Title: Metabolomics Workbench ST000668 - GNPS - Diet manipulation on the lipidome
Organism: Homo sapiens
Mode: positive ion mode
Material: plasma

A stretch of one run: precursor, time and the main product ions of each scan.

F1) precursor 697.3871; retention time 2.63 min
Dominant [70-100%] | 637.3035
Major [30-70%] | 695.3563
Minor [10-30%] | 581.2405, 682.3601
Trace [0-10%] | 525.1788, 638.3046, 659.2833, 393.0850

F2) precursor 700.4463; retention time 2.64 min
Dominant [70-100%] | 659.2855
Major [30-70%] | 637.3035
Minor [10-30%] | 581.2405
Trace [0-10%] | 695.3543, 697.3621, 700.4528, 525.1786, 682.3611

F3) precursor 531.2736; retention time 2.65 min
Dominant [70-100%] | 119.0852, 531.2719
Major [30-70%] | 413.3223
Minor [10-30%] | 133.0643
Trace [0-10%] | 263.1251, 397.2000, 411.1792, 307.1151, 235.1481, 354.3338, 135.0796, 117.0685, 243.0997, 319.2981, 413.2667, 115.0515, 336.3262, 279.1199

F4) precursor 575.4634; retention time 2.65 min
Dominant [70-100%] | 531.2690
Major [30-70%] | 550.3821, 413.3225
Minor [10-30%] | 533.2767, 184.0729, 263.1251
Trace [0-10%] | 397.2001, 411.1761, 307.1180, 575.4651, 532.3768, 119.0853, 133.0645, 354.3356, 235.1469, 279.1187, 199.1192, 413.3534, 336.3211, 265.1361, 243.0982, 261.1150, 277.1069, 550.3428, 135.0767, 550.4512, 134.0631, 535.4151

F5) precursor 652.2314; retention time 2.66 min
Dominant [70-100%] | 531.2717
Major [30-70%] | 550.3797, 413.3227
Minor [10-30%] | 533.2738, 397.1997, 575.4708
Trace [0-10%] | 184.0722, 235.1501, 263.1281, 411.1782, 237.1627, 355.3235, 171.1128, 307.1137, 243.1012, 531.3882, 277.1116, 261.1085, 336.3289, 635.2700, 279.1267, 236.1493, 531.2236, 367.2114, 635.2937, 264.1416, 575.4920, 557.4575

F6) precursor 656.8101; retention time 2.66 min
Dominant [70-100%] | 639.3097
Major [30-70%] | 637.3030, 583.2481, 531.2734
Minor [10-30%] | 640.3114, 550.3826, 581.2413
Trace [0-10%] | 582.2429, 413.3215, 638.3018, 584.2495, 527.1855, 533.2807, 654.3304, 635.2830, 525.1788, 526.1829, 397.2018, 575.4670, 337.0212, 338.0291, 393.0840, 411.1812, 652.3234, 528.1856, 395.0930, 557.4478, 394.0873

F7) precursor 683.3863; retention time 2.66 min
Dominant [70-100%] | 639.3082, 659.2839
Major [30-70%] | 637.3009, 638.3060, 583.2465, 640.3113, 582.2438, 581.2409
Minor [10-30%] | 531.2715, 584.2507, 550.3821, 656.3335, 660.2883
Trace [0-10%] | 527.1829, 526.1808, 525.1818, 654.3292, 657.3391, 337.0230, 393.0837, 413.3249, 394.0869, 635.2807, 338.0254, 533.2817, 528.1867, 339.0271, 471.1204

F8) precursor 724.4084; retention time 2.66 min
Dominant [70-100%] | 724.4067, 683.3635
Major [30-70%] | 88.1129
Minor [10-30%] | 638.3032, 659.2817, 639.3090, 582.2432, 637.3016
Trace [0-10%] | 583.2448, 581.2383, 640.3098, 526.1825, 531.2705, 584.2499, 550.3846, 660.2809, 525.1755, 527.1825, 656.3445, 337.0208

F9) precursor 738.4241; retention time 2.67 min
Dominant [70-100%] | 724.4066
Major [30-70%] | 683.3617, 738.4167
Minor [10-30%] | 102.1276, 637.3020, 638.3094
Trace [0-10%] | 639.3078, 582.2420, 659.2851, 581.2395, 640.3152, 583.2458, 526.1823, 660.2883, 531.2750, 584.2455, 525.1794

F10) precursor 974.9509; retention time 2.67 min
Dominant [70-100%] | 637.3032, 724.4078
Major [30-70%] | 738.4199, 659.2863, 683.3640
Minor [10-30%] | 638.3058, 654.3269, 581.2402, 639.3103
Trace [0-10%] | 660.2881, 582.2458, 640.3165, 655.3374, 583.2482, 656.3342, 525.1764, 974.9584, 657.3340, 526.1831, 531.2711, 641.3132, 656.8071, 661.3244

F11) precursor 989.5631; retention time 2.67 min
Dominant [70-100%] | 659.2852
Major [30-70%] | 637.3020, 989.5623
Minor [10-30%] | 724.4075, 683.3615, 638.3058
Trace [0-10%] | 738.4194, 660.2881, 581.2387, 654.3283, 682.3597, 639.3093, 353.2650, 655.3329, 582.2405, 640.3093

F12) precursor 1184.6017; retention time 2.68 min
Dominant [70-100%] | 531.2728
Major [30-70%] | 1184.5966
Minor [10-30%] | 659.2843, 989.5622, 548.2983
Trace [0-10%] | 637.3039, 397.1990, 654.3281, 411.1785, 119.0850, 307.1166, 682.3602, 638.3063, 683.3632, 263.1271, 660.2919
